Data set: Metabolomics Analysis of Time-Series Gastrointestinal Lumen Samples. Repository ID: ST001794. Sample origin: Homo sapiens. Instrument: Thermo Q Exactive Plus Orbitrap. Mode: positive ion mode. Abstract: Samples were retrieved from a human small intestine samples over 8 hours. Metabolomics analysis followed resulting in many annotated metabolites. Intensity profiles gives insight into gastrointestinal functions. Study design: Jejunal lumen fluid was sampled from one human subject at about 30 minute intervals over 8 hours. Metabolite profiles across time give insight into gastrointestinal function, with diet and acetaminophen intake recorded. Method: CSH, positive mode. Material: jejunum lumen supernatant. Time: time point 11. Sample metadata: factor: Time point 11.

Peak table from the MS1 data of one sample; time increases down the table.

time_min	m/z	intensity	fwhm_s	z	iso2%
0.46	261.125	1.7e5	3	-	-
0.46	260.151	1.5e5	5	-	-
0.46	325.250	1.5e5	2	-	-
0.46	344.151	1.4e5	2	-	-
0.46	342.135	1.2e5	2	-	-
0.47	381.146	7.9e5	2	-	-
0.47	595.350	7.2e5	4	1	-
0.47	198.150	5.4e5	3	-	-
0.47	216.160	4.1e5	3	-	-
0.47	513.342	3.8e5	2	-	-
0.47	591.319	3.1e5	3	-	-
0.47	330.229	3.0e5	3	-	-
0.47	169.087	2.6e5	4	-	-
0.47	259.203	2.6e5	3	-	-
0.47	274.166	2.2e5	3	-	-
0.47	332.208	1.5e5	2	-	-
0.47	350.219	1.3e5	2	-	-
0.47	415.236	1.2e5	2	-	-
0.47	499.323	8.1e5	2	-	-
0.47	358.271	7.0e5	2	-	-
0.47	230.176	6.8e5	2	-	-
0.47	300.218	5.4e5	2	-	-
0.47	395.292	5.0e5	4	-	-
0.47	129.331	5.0e5	2	-	-
0.47	251.186	4.9e5	2	-	-
0.47	236.169	4.5e5	7	-	-
0.47	312.218	4.2e5	3	-	-
0.47	487.344	4.1e5	3	1	-
0.47	503.339	3.6e5	3	-	-
0.47	539.359	3.4e5	2	-	-
0.47	485.327	3.3e5	3	-	-
0.47	129.334	3.3e5	2	-	-
0.47	538.253	3.1e5	2	-	-
0.47	521.351	2.8e5	3	-	-
0.47	288.218	2.8e5	2	-	-
0.47	358.369	2.7e5	2	-	-
0.47	293.187	2.2e5	2	-	-
0.47	211.134	2.0e5	3	-	-
0.47	541.375	2.0e5	3	-	-
0.47	214.071	1.9e5	5	-	-
0.47	537.344	1.8e5	3	-	-
0.47	120.571	1.6e5	2	-	-
0.47	133.102	1.6e5	3	-	-
0.47	415.319	1.5e5	4	-	-
0.47	299.140	1.5e5	3	-	-
0.47	262.166	1.5e5	3	-	-
0.47	316.213	1.4e5	4	-	-
0.47	247.119	1.3e5	4	-	-
0.47	237.149	1.2e5	2	-	-
0.47	568.350	1.2e5	2	-	-
0.48	584.346	8.0e5	2	1	-
0.48	629.404	7.6e5	2	-	-
0.48	1021.588	6.9e5	2	1	-
0.48	505.354	3.8e5	4	-	-
0.48	584.419	3.8e5	2	1	-
0.48	556.333	3.7e5	2	-	-
0.48	245.223	3.3e5	2	-	-
0.48	318.193	3.1e5	3	-	-
0.48	586.434	3.1e5	2	1	-
0.48	471.349	3.1e5	3	-	-
0.48	556.387	3.0e5	2	-	-
0.48	508.278	2.8e5	3	-	-
0.48	333.146	2.8e5	4	-	-
0.48	142.004	2.6e5	11	-	-
0.48	523.365	2.6e5	3	-	-
0.48	478.303	2.4e5	2	-	-
0.48	602.429	2.4e5	2	-	-
0.48	531.348	2.4e5	2	-	-
0.48	600.413	2.3e5	2	-	-
0.48	612.377	2.3e5	2	-	-
0.48	400.271	2.2e5	2	-	-
0.48	507.370	2.1e5	2	-	-
0.48	1043.568	2.0e5	2	-	-
0.48	417.334	2.0e5	5	-	-
0.48	269.176	2.0e5	2	-	-
0.48	346.224	2.0e5	3	-	-
0.48	572.381	1.9e5	2	-	-
0.48	344.244	1.8e5	2	-	-
0.48	743.296	1.7e5	2	-	-
0.48	156.077	1.4e5	4	-	-
0.48	181.123	1.3e5	2	-	-
0.48	538.322	1.3e5	3	-	-
0.48	255.123	1.3e5	4	-	-
0.49	334.224	8.2e5	2	-	-
0.49	306.192	8.1e5	3	-	-
0.49	149.060	7.0e5	2	-	-
0.49	651.363	6.8e5	2	-	-
0.49	271.155	5.8e5	3	-	-
0.49	125.074	4.9e5	2	-	-
0.49	544.271	4.3e5	2	-	-
0.49	229.145	3.6e5	3	-	-
0.49	320.208	3.3e5	2	-	-
0.49	125.077	3.1e5	2	-	-
0.49	346.260	3.0e5	2	-	-
0.49	568.423	2.8e5	2	-	-
0.49	570.439	2.2e5	2	-	-
0.49	274.145	2.1e5	3	-	-
0.49	374.292	2.1e5	2	-	-
0.49	376.235	2.0e5	3	-	-
0.49	453.337	1.9e5	2	-	-
0.49	567.348	1.7e5	3	-	-
0.49	272.151	1.7e5	5	-	-
0.49	554.371	1.6e5	3	-	-
0.49	277.217	1.3e5	3	-	-
0.49	491.375	1.2e5	2	-	-
0.50	522.326	8.1e5	2	1	-
0.50	347.162	3.2e5	2	-	-
0.50	227.165	2.8e5	2	-	-
0.50	514.322	2.7e5	2	-	-
0.50	362.219	2.7e5	4	-	-
0.50	123.081	2.7e5	6	-	-
0.50	163.149	2.5e5	2	-	-
0.50	446.292	1.6e5	3	-	-
0.50	398.292	1.5e5	3	-	-
0.50	420.261	1.3e5	5	-	-
0.50	356.245	8.3e5	3	1	-
0.50	338.234	7.2e5	2	-	-
0.50	987.600	6.7e5	1	1	-
0.50	224.186	6.6e5	2	-	-
0.50	214.031	4.5e5	13	-	-
0.50	915.634	4.4e5	1	-	-
0.50	334.187	4.3e5	2	-	-
0.50	208.171	4.1e5	2	-	-
0.50	597.413	4.1e5	2	-	-
0.50	937.616	3.7e5	2	1	-
0.50	399.324	3.6e5	3	-	-
0.50	631.399	3.5e5	2	-	-
0.50	209.155	3.1e5	3	-	-
0.50	138.128	2.3e5	3	-	-
0.50	331.130	2.2e5	2	-	-
0.50	505.273	1.6e5	3	-	-
0.51	393.277	7.5e5	3	1	-
0.51	975.594	7.3e5	2	-	-
0.51	337.254	5.9e5	2	-	-
0.51	315.135	5.8e5	3	1	-
0.51	497.360	5.3e5	2	1	-
0.51	524.371	4.3e5	2	-	-
0.51	120.834	3.4e5	2	-	-
0.51	198.177	3.3e5	16	-	-
0.51	553.424	3.0e5	2	-	-
0.51	485.293	2.7e5	3	-	-
0.51	214.144	2.5e5	3	-	-
0.52	295.228	6.1e5	2	-	-
0.52	273.124	5.3e5	2	-	-
0.52	195.139	3.8e5	3	-	-
0.52	213.149	2.8e5	2	-	-
0.52	510.283	5.6e5	2	-	-
0.52	741.280	3.4e5	2	-	-
0.52	308.208	2.7e5	3	-	-
0.52	255.114	2.5e5	2	-	-
0.52	149.133	1.3e5	5	-	-
0.53	364.235	8.0e5	2	1	-
0.53	495.382	7.8e5	2	1	-
0.53	264.233	4.7e5	2	-	-
0.53	472.306	4.4e5	2	-	-
0.53	219.175	4.4e5	2	-	-
0.53	336.203	2.6e5	2	-	-
0.53	322.187	2.6e5	2	-	-
0.53	563.333	2.3e5	2	-	-
0.53	545.347	1.6e5	3	-	-
0.53	301.166	1.6e5	2	-	-
0.53	380.244	1.2e5	1	-	-
0.54	493.366	7.8e5	2	-	-
0.54	470.290	7.4e5	2	1	-
0.54	144.983	3.5e5	11	-	-
0.54	242.122	1.6e5	8	-	-
0.54	439.317	1.2e5	2	-	-
0.55	175.149	4.0e5	4	-	-
0.55	214.106	2.8e5	4	-	-
0.55	715.354	2.5e5	2	1	-
0.55	423.321	2.0e5	2	-	-
0.55	246.244	1.6e5	3	-	-
0.55	717.370	6.7e5	6	1	-
0.55	386.292	6.7e5	2	1	-
0.55	193.160	5.1e5	4	-	-
0.55	481.300	4.3e5	2	-	-
0.55	211.170	4.2e5	3	-	-
0.55	710.398	2.1e5	2	-	-
0.55	494.350	1.9e5	1	-	-
0.55	360.276	1.8e5	3	-	-
0.55	329.317	1.5e5	2	-	-
0.55	539.304	1.3e5	2	-	-
0.55	372.276	1.3e5	7	-	-
0.55	124.087	1.2e5	8	-	-
0.55	362.255	1.2e5	3	-	-
0.55	463.290	1.2e5	2	-	-
0.55	497.313	1.1e5	3	-	-
0.56	340.250	4.4e5	4	1	-
0.56	529.370	2.4e5	1	-	-
0.56	315.302	2.3e5	3	-	-
0.56	163.076	2.0e5	2	-	-
0.56	284.187	1.9e5	2	-	-
0.56	239.129	1.7e5	2	-	-
0.56	553.301	1.3e5	3	-	-
0.56	272.234	1.3e5	2	-	-
0.56	167.155	1.3e5	41	-	-
0.57	412.307	6.2e5	2	-	-
0.57	399.324	6.1e5	3	1	-
0.57	421.305	5.4e5	2	-	-
0.57	292.265	3.9e5	2	-	-
0.57	292.177	2.6e5	2	-	-
0.57	288.923	1.7e5	3	-	-
0.57	295.174	1.5e5	4	-	-
0.57	200.193	1.4e5	13	-	-
0.57	220.935	1.4e5	3	-	-
0.57	320.208	1.3e5	3	-	-
0.57	351.255	1.3e5	2	-	-
0.57	214.116	1.3e5	4	-	-
0.57	436.344	1.3e5	4	-	-
0.58	352.334	3.1e5	2	-	-
0.58	393.312	1.8e5	3	-	-
0.58	258.099	1.6e5	5	-	-
0.58	214.071	1.6e5	3	-	-
0.58	198.179	1.3e5	3	-	-
0.58	486.381	1.2e5	3	-	-
0.58	348.327	4.3e5	2	-	-
0.58	526.267	4.0e5	2	-	-
0.58	488.302	3.4e5	3	-	-
0.58	460.271	2.7e5	3	-	-
0.58	353.232	1.5e5	3	-	-
0.59	366.265	7.7e5	3	-	-
0.59	365.317	7.4e5	2	-	-
0.59	254.212	5.8e5	3	-	-
0.59	330.265	5.3e5	2	-	-
0.59	272.223	5.0e5	2	-	-
0.59	523.413	4.4e5	4	-	-
0.59	382.260	4.4e5	2	-	-
0.59	431.220	4.2e5	2	-	-
0.59	506.332	3.1e5	2	-	-
0.59	397.308	2.9e5	4	-	-
0.59	375.323	2.8e5	2	-	-
0.59	445.236	2.4e5	2	-	-
0.59	480.334	2.1e5	4	-	-
0.59	313.238	2.0e5	2	-	-
0.59	430.318	1.8e5	3	-	-
0.59	295.228	1.2e5	3	-	-
0.60	449.339	8.4e5	2	-	-
0.60	536.337	7.7e5	2	1	-
0.60	481.365	7.5e5	4	-	-
0.60	224.906	6.8e5	1	-	-
0.60	918.614	6.4e5	2	2	-
0.60	1349.957	6.4e5	2	-	-
0.60	551.444	6.1e5	4	-	-
0.60	224.913	3.8e5	1	-	-
0.60	1143.271	3.8e5	2	-	-
0.60	225.157	3.8e5	2	-	-
0.60	354.265	3.4e5	2	-	-
0.60	929.603	3.3e5	2	2	-
0.60	552.332	3.3e5	2	-	-
0.60	321.259	3.2e5	1	-	-
0.60	201.165	3.0e5	2	-	-
0.60	949.620	2.8e5	2	-	-
0.60	123.843	2.3e5	4	-	-
0.60	539.357	1.6e5	4	-	-
0.60	537.428	7.5e5	4	1	-
0.61	192.139	8.5e5	2	-	-
0.61	214.149	5.1e5	4	-	-
0.61	319.192	4.8e5	2	-	-
0.61	959.568	2.5e5	3	-	-
0.62	493.365	3.8e5	3	-	-
0.62	538.353	3.7e5	3	-	-
0.62	506.349	3.6e5	3	-	-
0.62	440.339	3.2e5	3	-	-
0.62	556.258	3.0e5	6	-	-
0.62	296.260	1.7e5	5	-	-
0.63	353.270	7.6e5	3	-	-
0.63	712.415	4.7e5	3	1	-
0.63	488.271	4.3e5	3	-	-
0.63	943.603	7.3e5	3	1	-
0.63	944.697	6.9e5	1	-	-
0.63	478.249	6.7e5	2	-	-
0.63	548.345	6.0e5	2	-	-
0.63	328.322	5.7e5	2	-	-
0.63	918.670	4.9e5	3	-	-
0.63	214.034	4.8e5	2	-	-
0.63	230.401	4.1e5	2	-	-
0.63	442.355	4.1e5	1	-	-
0.63	367.333	3.5e5	2	-	-
0.63	831.629	3.1e5	3	-	-
0.63	497.312	3.0e5	2	-	-
0.63	432.146	2.9e5	2	-	-
0.63	230.408	2.5e5	3	-	-
0.63	318.229	2.1e5	3	-	-
0.65	363.302	6.4e5	2	-	-
0.65	340.250	4.6e5	2	-	-
0.65	401.339	2.8e5	1	-	-
0.65	142.997	2.2e5	11	-	-
0.65	585.272	2.0e5	2	-	-
0.65	327.009	1.8e5	2	-	-
0.65	225.197	1.2e5	2	-	-
0.66	476.279	6.0e5	2	-	-
0.66	494.287	5.4e5	5	-	-
0.66	314.343	5.3e5	2	-	-
0.66	454.354	4.4e5	1	-	-
0.66	553.300	4.3e5	3	-	-
0.66	553.424	2.3e5	1	-	-
0.66	323.223	2.1e5	3	-	-
0.66	530.348	1.3e5	2	-	-
0.66	365.318	8.1e5	1	-	-
0.66	347.307	6.2e5	2	1	-
0.66	360.312	3.9e5	1	-	-
0.66	272.259	3.7e5	1	-	-
0.66	214.106	3.3e5	17	-	-
0.66	356.245	2.5e5	1	-	-
0.66	311.187	1.8e5	2	-	-
0.66	196.180	1.4e5	7	-	-
0.66	390.265	1.4e5	4	-	-
0.66	297.244	1.2e5	1	-	-
0.67	358.297	4.2e5	2	-	-
0.67	364.235	2.3e5	2	-	-
0.67	214.117	1.2e5	3	-	-
0.68	302.122	8.4e5	2	-	-
0.68	442.318	6.4e5	2	1	-
0.68	508.365	5.7e5	2	1	-
0.68	407.326	5.5e5	2	1	-
0.68	419.242	5.2e5	2	-	-
0.68	214.146	4.4e5	11	-	-
0.68	414.287	3.2e5	1	-	-
0.68	214.075	3.2e5	4	-	-
0.68	335.221	2.3e5	2	-	-
0.68	277.217	2.2e5	2	-	-
0.68	472.344	2.0e5	2	-	-
0.68	324.104	1.8e5	1	-	-
0.68	313.238	1.7e5	1	-	-
0.68	295.228	1.5e5	2	-	-
0.68	478.355	1.4e5	1	-	-
0.68	490.355	1.2e5	1	-	-
0.69	460.271	1.7e5	6	-	-
0.69	341.197	1.6e5	2	-	-
0.69	214.110	1.5e5	7	-	-
0.69	214.068	1.4e5	4	-	-
0.69	403.295	4.9e5	2	1	-
0.69	172.170	4.9e5	2	-	-
0.69	465.305	3.7e5	3	-	-
0.69	415.319	2.4e5	3	-	-
0.69	249.207	1.8e5	2	-	-
0.70	256.228	2.5e5	4	-	-
0.70	257.223	1.9e5	2	-	-
0.70	302.234	1.3e5	6	-	-
0.71	583.258	4.9e5	2	-	-
0.71	437.376	3.6e5	3	1	-
0.71	209.155	2.2e5	2	-	-
0.71	214.071	1.9e5	5	-	-
0.71	187.058	1.8e5	36	-	-
0.71	534.322	1.6e5	2	-	-
0.71	489.321	1.4e5	1	-	-
0.71	343.334	1.3e5	3	-	-
0.72	288.923	3.4e5	5	-	-
0.72	290.270	1.2e5	2	-	-
0.73	216.196	7.1e5	2	-	-
0.73	414.371	6.3e5	2	-	-
0.73	135.102	5.5e5	4	1	-
0.73	385.319	5.1e5	2	-	-
0.73	399.335	3.5e5	2	-	-
0.73	356.354	2.7e5	2	-	-
0.73	388.307	2.0e5	3	-	-
0.73	356.911	1.7e5	4	-	-
0.73	744.404	1.6e5	3	-	-
0.73	284.260	1.5e5	2	-	-
0.73	376.359	1.5e5	2	-	-
0.73	226.952	1.4e5	4	-	-
0.73	477.368	1.2e5	3	-	-
0.73	269.166	7.0e5	2	-	-
0.73	165.092	2.1e5	2	-	-
0.73	509.397	1.4e5	3	-	-
0.74	214.150	4.7e5	5	-	-
0.74	337.106	2.6e5	2	-	-
0.74	253.181	2.0e5	2	-	-
0.74	338.269	1.5e5	3	-	-
0.75	365.318	8.4e5	2	-	-
0.75	360.182	8.2e5	2	-	-
0.75	550.361	5.7e5	2	-	-
0.75	578.392	5.6e5	2	-	-
0.75	149.060	5.3e5	2	-	-
0.75	227.201	4.2e5	2	-	-
0.75	516.242	2.9e5	1	-	-
0.75	322.275	2.9e5	2	-	-
0.75	285.161	2.8e5	1	-	-
0.75	361.287	2.2e5	2	-	-
0.75	315.124	1.6e5	3	-	-
0.75	292.228	1.6e5	2	-	-
0.75	282.244	1.5e5	3	-	-
0.75	352.286	1.4e5	3	-	-
0.76	279.233	8.2e5	2	-	-
0.76	297.244	8.0e5	2	-	-
0.76	568.327	7.7e5	1	-	-
0.76	341.234	6.8e5	2	-	-
0.76	335.221	6.3e5	3	-	-
0.76	379.297	6.0e5	2	1	-
0.76	272.259	5.5e5	2	-	-
0.76	295.228	5.2e5	2	-	-
0.76	509.289	5.2e5	1	-	-
0.76	237.186	5.0e5	2	-	-
0.76	677.377	4.6e5	1	-	-
0.76	540.308	4.5e5	2	-	-
0.76	374.292	4.3e5	2	-	-
0.76	236.169	4.0e5	2	-	-
0.76	320.259	3.5e5	2	-	-
0.76	277.217	3.3e5	2	-	-
0.76	293.212	2.9e5	3	-	-
